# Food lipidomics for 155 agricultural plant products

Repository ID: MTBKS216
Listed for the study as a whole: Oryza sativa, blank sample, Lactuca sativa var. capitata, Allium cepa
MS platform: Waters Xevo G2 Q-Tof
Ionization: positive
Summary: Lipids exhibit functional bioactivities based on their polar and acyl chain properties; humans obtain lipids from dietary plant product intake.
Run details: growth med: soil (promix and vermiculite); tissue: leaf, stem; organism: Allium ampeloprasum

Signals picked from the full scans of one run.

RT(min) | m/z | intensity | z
9.07 | 872.5757 | 7.2e2 | -
9.07 | 139.1233 | 3.7e2 | -
9.07 | 536.4366 | 1.4e3 | -
9.07 | 690.5091 | 9.5e2 | -
9.07 | 1023.8859 | 5.3e2 | -
9.07 | 831.7991 | 4.7e2 | -
9.07 | 716.5126 | 4.4e2 | -
9.07 | 711.6084 | 3.2e2 | -
9.07 | 993.8360 | 2.8e2 | -
9.08 | 864.8062 | 5.7e2 | -
9.08 | 205.1940 | 3.3e2 | -
9.08 | 929.8180 | 8.5e2 | -
9.08 | 903.8162 | 8.2e2 | -
9.08 | 338.3459 | 3.1e2 | -
9.08 | 791.7651 | 3.0e2 | -
9.08 | 691.5241 | 3.0e2 | -
9.09 | 149.0194 | 6.8e2 | -
9.09 | 747.6781 | 6.6e2 | -
9.09 | 903.8458 | 6.2e2 | -
9.09 | 690.4967 | 5.6e2 | -
9.09 | 171.1483 | 4.2e2 | -
9.09 | 748.6966 | 3.5e2 | -
9.09 | 575.5032 | 3.2e2 | -
9.09 | 780.5576 | 2.8e2 | -
9.09 | 893.5324 | 4.4e2 | -
9.09 | 167.0349 | 4.3e2 | -
9.09 | 1396.3052 | 3.0e2 | -
9.10 | 969.8690 | 3.0e2 | -
9.10 | 720.6635 | 4.0e2 | -
9.11 | 688.4812 | 3.6e2 | -
9.11 | 427.3800 | 2.8e2 | -
9.11 | 190.9574 | 9.8e2 | -
9.11 | 149.9292 | 8.9e2 | -
9.11 | 736.7438 | 7.4e2 | -
9.11 | 338.3408 | 3.9e2 | -
9.11 | 129.0988 | 3.4e2 | -
9.12 | 715.5049 | 4.7e2 | -
9.12 | 714.4850 | 3.8e2 | -
9.12 | 169.1293 | 3.5e2 | -
9.12 | 783.5714 | 3.3e2 | -
9.12 | 756.5606 | 3.2e2 | -
9.12 | 894.5278 | 2.9e2 | -
9.12 | 748.7048 | 3.3e2 | -
9.12 | 1353.3487 | 3.3e2 | -
9.12 | 907.5334 | 2.6e2 | -
9.14 | 1067.7419 | 1.1e3 | 1
9.14 | 188.9574 | 9.6e2 | -
9.14 | 737.7553 | 4.3e2 | -
9.14 | 1352.3910 | 4.3e2 | -
9.14 | 537.4454 | 4.3e2 | -
9.14 | 129.1027 | 4.3e2 | -
9.14 | 1048.9348 | 2.8e2 | -
9.15 | 1352.3680 | 3.4e2 | -
9.15 | 784.5795 | 3.2e2 | -
9.15 | 1021.9123 | 8.3e2 | 1
9.15 | 873.7795 | 3.7e2 | -
9.15 | 983.8297 | 2.9e2 | -
9.17 | 740.7156 | 1.1e3 | -
9.17 | 872.8205 | 1.0e3 | -
9.17 | 983.8026 | 4.2e2 | -
9.17 | 1350.3564 | 3.4e2 | -
9.17 | 1063.8927 | 3.2e2 | -
9.19 | 871.8028 | 1.2e3 | -
9.19 | 740.7051 | 1.2e3 | -
9.19 | 748.5944 | 4.4e2 | -
9.19 | 833.7703 | 4.1e2 | -
9.19 | 1108.9171 | 3.0e2 | -
9.21 | 536.4391 | 1.1e3 | 1
9.21 | 919.6538 | 1.1e3 | -
9.21 | 921.6721 | 6.2e2 | -
9.21 | 833.8038 | 3.8e2 | -
9.21 | 338.3355 | 2.9e2 | -
9.21 | 1122.9322 | 2.8e2 | -
9.21 | 961.9024 | 2.7e2 | -
9.22 | 383.3673 | 1.4e3 | -
9.22 | 680.6382 | 1.4e3 | 1
9.22 | 1083.7069 | 1.0e3 | -
9.22 | 149.0233 | 9.7e2 | -
9.22 | 279.1621 | 5.4e2 | -
9.22 | 852.8011 | 4.9e2 | -
9.22 | 716.5164 | 3.2e2 | -
9.22 | 759.5919 | 3.1e2 | -
9.24 | 1035.9153 | 1.1e3 | -
9.24 | 997.7987 | 9.3e2 | 1
9.24 | 741.7092 | 5.7e2 | -
9.24 | 149.9368 | 4.5e2 | -
9.25 | 871.5596 | 1.2e3 | -
9.25 | 707.6452 | 4.6e2 | -
9.25 | 975.8202 | 3.6e2 | -
9.25 | 630.6204 | 3.2e2 | -
9.26 | 954.8483 | 1.4e3 | -
9.26 | 190.9609 | 6.2e2 | -
9.26 | 688.4628 | 3.9e2 | -
9.26 | 853.7912 | 3.8e2 | -
9.27 | 1081.7135 | 1.2e3 | -
9.27 | 879.8138 | 6.4e2 | 1
9.27 | 893.5324 | 4.6e2 | -
9.27 | 392.2870 | 3.8e2 | -
9.27 | 692.6340 | 3.0e2 | -
9.28 | 1035.8744 | 1.3e3 | -
9.28 | 611.6428 | 7.4e2 | -
9.28 | 170.1337 | 6.9e2 | -
9.28 | 872.6203 | 5.5e2 | -
9.28 | 594.6117 | 3.4e2 | -
9.29 | 1084.7074 | 5.3e2 | 1
9.29 | 780.5418 | 4.4e2 | -
9.29 | 783.5760 | 4.1e2 | -
9.29 | 906.7639 | 3.2e2 | -
9.30 | 1082.7050 | 6.6e2 | -
9.30 | 593.6306 | 5.9e2 | -
9.30 | 410.3837 | 3.4e2 | -
9.31 | 1082.7372 | 6.4e2 | -
9.31 | 203.1807 | 5.0e2 | -
9.31 | 207.1563 | 4.3e2 | -
9.31 | 714.4870 | 3.7e2 | -
9.31 | 245.2257 | 3.0e2 | -
9.32 | 1033.8500 | 7.4e2 | -
9.32 | 536.4250 | 5.3e2 | -
9.32 | 537.4241 | 4.5e2 | -
9.32 | 1035.8882 | 4.1e2 | -
9.33 | 190.9578 | 9.4e2 | -
9.33 | 892.5423 | 4.0e2 | -
9.33 | 203.1755 | 3.9e2 | -
9.33 | 695.4620 | 2.6e2 | -
9.34 | 719.7323 | 1.1e3 | 1
9.34 | 736.7581 | 1.0e3 | -
9.34 | 871.5780 | 1.0e3 | -
9.34 | 1397.3049 | 6.4e2 | 1
9.34 | 688.4906 | 5.5e2 | -
9.34 | 338.3416 | 5.1e2 | -
9.36 | 818.7603 | 1.1e3 | -
9.36 | 737.6948 | 5.3e2 | -
9.36 | 691.5211 | 4.3e2 | -
9.36 | 737.7738 | 4.3e2 | -
9.36 | 545.5070 | 4.1e2 | -
9.36 | 575.5075 | 2.8e2 | -
9.37 | 819.7653 | 1.1e3 | -
9.37 | 818.7786 | 1.0e3 | 1
9.37 | 905.8283 | 9.1e2 | -
9.37 | 785.5284 | 4.9e2 | -
9.37 | 750.7657 | 3.4e2 | -
9.37 | 866.8210 | 2.8e2 | -
9.38 | 904.8442 | 1.4e3 | -
9.38 | 714.5087 | 7.8e2 | -
9.38 | 782.5629 | 6.7e2 | -
9.40 | 783.5288 | 6.9e2 | -
9.42 | 870.8056 | 1.1e3 | -
9.43 | 921.6317 | 1.0e3 | -
9.43 | 922.6465 | 9.9e2 | -
9.43 | 170.1288 | 9.5e2 | -
9.43 | 712.4867 | 5.1e2 | 1
9.44 | 930.8453 | 6.8e2 | 1
9.44 | 907.5105 | 2.6e2 | -
9.46 | 921.6480 | 1.3e3 | -
9.46 | 930.8555 | 7.3e2 | -
9.46 | 873.7979 | 4.1e2 | -
9.46 | 958.7988 | 3.9e2 | -
9.46 | 845.7913 | 2.8e2 | -
9.46 | 568.5787 | 6.1e2 | -
9.46 | 167.0330 | 4.3e2 | -
9.47 | 551.5501 | 9.3e2 | -
9.47 | 783.5112 | 5.2e2 | -
9.47 | 568.5886 | 4.6e2 | -
9.47 | 399.3895 | 3.3e2 | -
9.47 | 188.9537 | 9.4e2 | -
9.47 | 833.7679 | 5.8e2 | -
9.47 | 809.7908 | 4.4e2 | -
9.47 | 784.5772 | 4.2e2 | -
9.48 | 169.1342 | 4.3e2 | -
9.48 | 1193.0492 | 3.2e2 | -
9.48 | 1060.8595 | 2.8e2 | -
9.48 | 129.1022 | 2.7e2 | -
9.48 | 859.6363 | 4.7e2 | -
9.48 | 171.1497 | 4.6e2 | -
9.48 | 907.7710 | 3.2e2 | -
9.49 | 893.5351 | 8.6e2 | -
9.49 | 872.5860 | 7.0e2 | -
9.49 | 713.4896 | 3.8e2 | -
9.49 | 1006.8870 | 2.9e2 | -
9.49 | 1193.0200 | 2.8e2 | -
9.49 | 892.5307 | 6.0e2 | -
9.49 | 904.8101 | 4.4e2 | -
9.50 | 1039.0057 | 4.8e2 | -
9.50 | 833.7983 | 4.7e2 | -
9.50 | 537.4423 | 4.0e2 | -
9.50 | 691.5153 | 3.2e2 | -
9.50 | 149.9317 | 9.8e2 | -
9.50 | 546.5231 | 5.6e2 | -
9.50 | 770.7883 | 4.7e2 | -
9.50 | 810.7854 | 4.7e2 | -
9.50 | 872.5723 | 9.1e2 | -
9.50 | 568.5805 | 5.8e2 | -
9.50 | 894.5468 | 5.6e2 | -
9.50 | 279.1621 | 3.5e2 | -
9.50 | 930.8721 | 3.3e2 | -
9.50 | 1426.3800 | 3.1e2 | -
9.50 | 771.7749 | 2.8e2 | -
9.51 | 545.5095 | 1.2e3 | -
9.51 | 188.9634 | 4.2e2 | -
9.51 | 575.5054 | 3.4e2 | -
